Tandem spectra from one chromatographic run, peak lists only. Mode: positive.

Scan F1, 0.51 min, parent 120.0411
Ion m/z, rel. int. [%]
103.0111, 100
91.0085, 46
105.0023, 33
95.0041, 16
104.0157, 14
120.0413, 13
76.9891, 12
102.0030, 9
92.0130, 8
118.0255, 7

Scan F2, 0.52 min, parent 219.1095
Ion m/z, rel. int. [%]
86.0493, 100
132.0645, 33
98.9309, 29
72.0302, 28
116.9463, 14
134.9599, 13
173.0981, 9
84.0331, 7
130.0279, 7
87.0520, 7

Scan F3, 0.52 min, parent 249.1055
Ion m/z, rel. int. [%]
72.0301, 100
120.0416, 56
150.0247, 43
132.9944, 40
86.0493, 33
104.0097, 30
110.0294, 16
130.0107, 15
121.0450, 12
87.0527, 12

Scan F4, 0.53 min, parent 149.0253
Ion m/z, rel. int. [%]
103.0112, 100
79.0052, 26
91.0082, 18
105.0004, 14
95.0040, 12
84.0318, 12
104.0126, 10
76.9899, 6
121.0255, 4
105.0271, 3

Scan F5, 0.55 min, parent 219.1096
Ion m/z, rel. int. [%]
86.0494, 100
132.0647, 39
98.9313, 37
116.9462, 24
134.9590, 19
72.0303, 19
132.0070, 15
130.0268, 13
152.9743, 13
173.0978, 12

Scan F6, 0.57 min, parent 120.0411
Ion m/z, rel. int. [%]
103.0110, 100
91.0081, 57
105.0011, 26
120.0413, 17
95.0045, 16
118.0246, 14
76.9892, 12
104.0135, 11
102.0037, 11
92.0110, 9

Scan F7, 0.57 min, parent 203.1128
Ion m/z, rel. int. [%]
86.0491, 100
132.0645, 43
120.0417, 12
84.0326, 11
87.0530, 6
103.0102, 4
70.0141, 3

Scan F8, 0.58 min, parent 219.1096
Ion m/z, rel. int. [%]
86.0493, 100
98.9318, 69
132.0644, 50
130.0271, 32
116.9470, 31
134.9597, 29
158.0274, 29
152.9741, 22
132.0081, 19
173.0977, 15

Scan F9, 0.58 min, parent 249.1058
Ion m/z, rel. int. [%]
72.0298, 100
86.0493, 68
132.9943, 59
150.0243, 51
104.0100, 44
120.0415, 36
84.0333, 33
141.0665, 26
110.0299, 24
87.0529, 21

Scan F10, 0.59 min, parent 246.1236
Ion m/z, rel. int. [%]
120.0412, 100
86.0494, 22
166.0547, 17
143.0826, 12
121.0446, 11
141.0665, 10
103.0113, 9
113.0660, 6
109.9821, 6
131.0118, 3

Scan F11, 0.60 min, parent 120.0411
Ion m/z, rel. int. [%]
103.0114, 100
105.0032, 28
91.0084, 25
76.9891, 24
95.0043, 22
104.0131, 12
120.0399, 11
118.0232, 8
92.0141, 7
106.0053, 6

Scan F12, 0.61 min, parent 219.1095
Ion m/z, rel. int. [%]
86.0494, 100
98.9314, 63
116.9454, 54
132.0064, 47
130.0271, 42
158.0259, 33
132.0648, 31
134.9592, 31
152.9731, 22
157.0438, 14

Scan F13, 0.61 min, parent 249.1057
Ion m/z, rel. int. [%]
86.0495, 100
72.0301, 86
141.0664, 47
150.0242, 36
132.9940, 30
104.0115, 29
109.9822, 27
120.0407, 27
87.9928, 27
113.0661, 24

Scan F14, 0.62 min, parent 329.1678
Ion m/z, rel. int. [%]
127.0485, 100
155.0486, 75
120.0412, 55
86.0493, 49
70.0138, 35
173.0621, 29
157.1003, 27
166.0543, 23
169.1032, 21
129.0645, 20

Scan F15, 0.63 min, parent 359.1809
Ion m/z, rel. int. [%]
189.0590, 100
86.0494, 30
86.0129, 28
143.0828, 27
190.0628, 7
127.0118, 6
183.1203, 6
70.0139, 5
201.0972, 5
130.0125, 5

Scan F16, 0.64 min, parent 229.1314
Ion m/z, rel. int. [%]
181.0683, 100
70.0139, 89
125.0319, 46
83.9968, 43
153.0679, 17
182.0710, 12
209.0674, 9
84.0335, 9
71.0177, 9
110.0285, 5

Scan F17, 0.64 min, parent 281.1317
Ion m/z, rel. int. [%]
136.0393, 100
120.0412, 41
119.0092, 18
132.0644, 17
129.0639, 16
72.0304, 15
91.0085, 14
86.0494, 12
84.0335, 12
165.0230, 11

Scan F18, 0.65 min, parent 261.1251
Ion m/z, rel. int. [%]
86.0493, 100
83.9968, 78
143.0828, 36
132.0647, 29
197.1024, 22
102.0120, 21
98.9310, 17
134.9600, 10
116.9461, 10
157.1008, 8

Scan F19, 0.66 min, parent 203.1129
Ion m/z, rel. int. [%]
86.0497, 100
132.0654, 25
84.0331, 13
87.0531, 6
120.0434, 4
99.9349, 3

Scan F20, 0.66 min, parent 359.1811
Ion m/z, rel. int. [%]
189.0590, 100
86.0129, 32
86.0493, 30
143.0825, 27
190.0626, 6
183.1204, 5
70.0139, 4
148.0258, 4
130.0116, 4
127.0118, 4

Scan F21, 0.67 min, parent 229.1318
Ion m/z, rel. int. [%]
70.0139, 100
181.0684, 82
86.0496, 40
125.0318, 37
83.9966, 29
209.0652, 13
182.0714, 13
153.0683, 8
110.0302, 8
229.1307, 6

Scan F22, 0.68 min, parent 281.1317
Ion m/z, rel. int. [%]
136.0392, 100
120.0410, 30
119.0092, 20
91.0087, 14
129.0644, 12
84.0328, 9
72.0297, 9
132.0644, 8
165.0233, 7
137.0421, 7

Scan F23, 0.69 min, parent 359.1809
Ion m/z, rel. int. [%]
189.0590, 100
86.0129, 32
86.0494, 30
143.0827, 26
190.0622, 8
185.1358, 6
130.0121, 4
183.1203, 4
148.0254, 4
127.0474, 4

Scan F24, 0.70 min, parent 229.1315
Ion m/z, rel. int. [%]
70.0140, 100
181.0683, 83
86.0495, 81
125.0320, 36
83.9967, 24
182.0708, 11
209.0677, 10
153.0689, 8
229.1340, 6
69.0187, 6

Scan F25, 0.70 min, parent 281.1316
Ion m/z, rel. int. [%]
136.0393, 100
120.0412, 27
91.0085, 21
119.0096, 19
137.0426, 11
84.0332, 10
129.0648, 10
200.0441, 8
175.0574, 8
72.0301, 6

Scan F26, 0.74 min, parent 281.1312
Ion m/z, rel. int. [%]
136.0391, 100
120.0415, 32
91.0084, 22
119.0099, 22
129.0641, 12
200.0446, 11
116.0302, 10
175.0580, 9
137.0425, 8
84.0332, 7

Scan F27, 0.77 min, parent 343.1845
Ion m/z, rel. int. [%]
187.0794, 100
127.0485, 60
155.0483, 47
244.1075, 31
70.0138, 26
86.0493, 15
183.0843, 13
199.0815, 12
129.0651, 11
72.0301, 11

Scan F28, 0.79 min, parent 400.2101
Ion m/z, rel. int. [%]
155.0483, 100
244.1076, 80
127.0482, 68
70.0136, 41
169.0663, 39
301.1345, 39
141.0667, 38
226.0942, 37
129.0647, 21
169.1027, 21

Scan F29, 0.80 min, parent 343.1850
Ion m/z, rel. int. [%]
187.0795, 100
127.0482, 62
155.0484, 60
70.0140, 39
86.0496, 32
244.1078, 31
183.0839, 21
199.0806, 20
129.0649, 16
110.0303, 14

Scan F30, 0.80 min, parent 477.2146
Ion m/z, rel. int. [%]
203.0767, 100
229.0957, 59
231.0749, 52
189.0585, 48
183.0845, 36
86.0495, 22
140.0347, 19
102.0121, 19
185.0632, 18
118.0467, 15

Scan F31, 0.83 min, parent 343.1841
Ion m/z, rel. int. [%]
187.0797, 100
136.0396, 93
127.0484, 54
155.0480, 51
70.0135, 45
86.0494, 36
199.0807, 32
244.1087, 31
183.0837, 23
229.0945, 22

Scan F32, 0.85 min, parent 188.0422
Ion m/z, rel. int. [%]
118.0250, 100
143.0376, 78
115.0135, 38
146.0249, 33
144.0445, 32
142.0300, 26
91.0084, 22
117.0175, 19
170.0299, 11
116.0197, 9

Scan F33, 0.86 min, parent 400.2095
Ion m/z, rel. int. [%]
155.0479, 100
127.0484, 88
244.1076, 77
70.0138, 53
169.1022, 49
141.0664, 47
226.0948, 45
169.0657, 32
301.1333, 32
129.0643, 27

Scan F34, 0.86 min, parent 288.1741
Ion m/z, rel. int. [%]
86.0495, 100
72.0302, 34
185.1349, 18
129.0639, 17
183.0834, 16
84.0334, 16
189.0949, 13
83.9966, 10
143.0819, 8
175.0812, 7

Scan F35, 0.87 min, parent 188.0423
Ion m/z, rel. int. [%]
118.0250, 100
143.0374, 81
115.0138, 37
146.0251, 34
144.0446, 29
142.0295, 27
91.0080, 24
117.0181, 19
170.0296, 9
119.0285, 8

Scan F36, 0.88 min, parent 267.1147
Ion m/z, rel. int. [%]
120.0411, 100
166.0549, 23
74.0100, 17
146.0246, 13
129.0639, 9
121.0439, 9
103.0107, 8
110.0293, 6
83.9972, 4
176.0774, 4

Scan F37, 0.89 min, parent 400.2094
Ion m/z, rel. int. [%]
155.0478, 100
244.1079, 76
127.0483, 74
70.0136, 55
169.1033, 52
226.0945, 41
129.0649, 37
84.0329, 37
169.0665, 25
141.0674, 24

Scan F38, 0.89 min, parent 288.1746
Ion m/z, rel. int. [%]
86.0491, 100
72.0301, 38
183.0833, 29
83.9967, 26
129.0644, 23
185.1359, 21
174.0466, 19
84.0323, 19
110.0283, 18
128.0329, 17

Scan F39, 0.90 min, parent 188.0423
Ion m/z, rel. int. [%]
118.0251, 100
143.0376, 83
115.0136, 42
146.0254, 33
142.0297, 29
144.0446, 28
117.0179, 22
91.0084, 19
170.0293, 11
119.0288, 10

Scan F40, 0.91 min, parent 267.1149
Ion m/z, rel. int. [%]
120.0410, 100
166.0556, 13
74.0106, 11
121.0451, 7
110.0292, 7
84.0333, 6
146.0241, 5
158.0618, 5
83.9965, 5
103.0109, 4

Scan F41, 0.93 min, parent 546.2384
Ion m/z, rel. int. [%]
332.1314, 100
235.0698, 44
185.0639, 35
187.0796, 33
157.0645, 24
189.0586, 22
333.1342, 17
188.0421, 16
70.0139, 15
129.0649, 13

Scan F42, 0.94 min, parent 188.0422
Ion m/z, rel. int. [%]
118.0250, 100
143.0374, 85
115.0135, 42
144.0446, 31
146.0252, 30
142.0296, 28
91.0086, 23
117.0176, 18
170.0292, 11
119.0282, 9

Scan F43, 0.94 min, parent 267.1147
Ion m/z, rel. int. [%]
120.0412, 100
166.0541, 18
74.0102, 17
121.0448, 12
84.0331, 9
103.0101, 9
110.0287, 7
83.9965, 6
129.0655, 6
86.0493, 5

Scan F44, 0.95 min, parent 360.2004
Ion m/z, rel. int. [%]
86.0493, 100
185.1361, 76
189.0588, 54
148.0265, 38
72.0299, 28
143.0826, 22
130.0120, 20
102.0115, 19
261.1237, 16
86.0119, 14

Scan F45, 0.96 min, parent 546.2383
Ion m/z, rel. int. [%]
332.1316, 100
185.0630, 38
235.0695, 38
187.0799, 28
189.0584, 25
157.0640, 22
333.1339, 16
70.0135, 15
129.0641, 14
86.0495, 11

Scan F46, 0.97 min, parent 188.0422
Ion m/z, rel. int. [%]
118.0253, 100
143.0377, 77
115.0136, 38
144.0450, 28
142.0299, 26
146.0256, 25
91.0085, 20
117.0192, 18
170.0289, 12
116.0191, 8

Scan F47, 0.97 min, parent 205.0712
Ion m/z, rel. int. [%]
118.0251, 100
146.0254, 86
143.0373, 52
144.0455, 47
132.0433, 30
142.0302, 27
115.0134, 22
130.0277, 21
159.0592, 18
170.0291, 17

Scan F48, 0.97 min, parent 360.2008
Ion m/z, rel. int. [%]
86.0495, 100
185.1363, 59
148.0252, 41
72.0305, 27
189.0596, 27
83.9967, 17
130.0128, 16
247.1084, 15
188.0427, 15
129.0635, 13

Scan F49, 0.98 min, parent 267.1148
Ion m/z, rel. int. [%]
120.0407, 100
74.0095, 14
166.0553, 14
110.0298, 10
121.0428, 10
84.0325, 8
146.0274, 5
86.0493, 5
129.0663, 5
158.0649, 4

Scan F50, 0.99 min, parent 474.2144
Ion m/z, rel. int. [%]
189.0589, 100
86.0493, 18
245.0911, 18
86.0128, 14
201.0962, 13
129.0644, 12
155.0483, 12
127.0494, 12
190.0621, 10
244.1073, 9

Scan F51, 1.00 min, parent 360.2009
Ion m/z, rel. int. [%]
86.0493, 100
185.1361, 63
72.0305, 32
148.0265, 31
130.0135, 19
163.0440, 15
188.0398, 14
261.1253, 14
84.0334, 12
247.1068, 12

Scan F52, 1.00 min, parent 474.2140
Ion m/z, rel. int. [%]
189.0587, 100
86.0495, 20
245.0922, 18
155.0479, 16
86.0130, 13
129.0643, 13
201.0974, 12
190.0629, 9
70.0140, 8
244.1069, 7

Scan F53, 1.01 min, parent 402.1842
Ion m/z, rel. int. [%]
148.0265, 100
155.0485, 80
129.0639, 75
187.0788, 68
84.0325, 62
244.1079, 57
127.0486, 55
373.1606, 44
70.0139, 37
86.0495, 35

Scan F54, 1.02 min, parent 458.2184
Ion m/z, rel. int. [%]
169.1027, 100
155.0479, 85
230.0904, 66
183.0842, 53
86.0507, 49
70.0139, 49
173.0610, 46
266.0949, 45
272.1437, 45
187.0793, 44

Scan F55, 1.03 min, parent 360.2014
Ion m/z, rel. int. [%]
86.0491, 100
185.1370, 87
72.0304, 51
148.0264, 34
261.1238, 21
84.0338, 20
163.0425, 19
188.0422, 17
83.9966, 16
130.0133, 16

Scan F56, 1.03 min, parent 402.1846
Ion m/z, rel. int. [%]
148.0264, 100
129.0646, 98
155.0492, 75
187.0800, 70
373.1624, 67
84.0334, 66
70.0142, 65
244.1081, 63
127.0483, 54
130.0121, 46

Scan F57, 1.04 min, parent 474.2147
Ion m/z, rel. int. [%]
189.0591, 100
245.0921, 19
86.0494, 17
155.0482, 15
127.0485, 13
86.0131, 11
201.0960, 11
129.0648, 11
190.0619, 10
70.0142, 8

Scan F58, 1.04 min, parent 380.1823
Ion m/z, rel. int. [%]
156.0438, 100
110.0298, 85
380.1831, 21
197.1013, 19
86.0495, 18
120.0413, 15
157.0454, 10
129.0650, 7
83.9965, 7
84.0331, 6

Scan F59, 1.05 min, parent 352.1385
Ion m/z, rel. int. [%]
120.0412, 100
136.0387, 16
177.0725, 14
121.0446, 9
231.0910, 8
83.9964, 8
102.0117, 5
186.0629, 3
148.0271, 3

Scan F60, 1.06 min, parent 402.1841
Ion m/z, rel. int. [%]
129.0645, 100
148.0259, 90
187.0793, 78
155.0488, 74
84.0332, 71
127.0482, 70
244.1072, 66
373.1600, 64
70.0140, 52
157.0636, 47

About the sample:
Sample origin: Paenibacillus peoriae
Mass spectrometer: impact HD
Preparation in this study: Culture extracts by C18 SPE, resuspended in 80% methanol with amitriptyline standard; UltiMate 3000 UPLC, Kinetex C18 column (50x2.1 mm), Maxis Q-TOF, ESI positive, 5-100% acetonitrile gradient.
Setting: growth temperature 28 C
Medium: DSMZ medium 1
Strain: DSM 8320
Extract: water
Project: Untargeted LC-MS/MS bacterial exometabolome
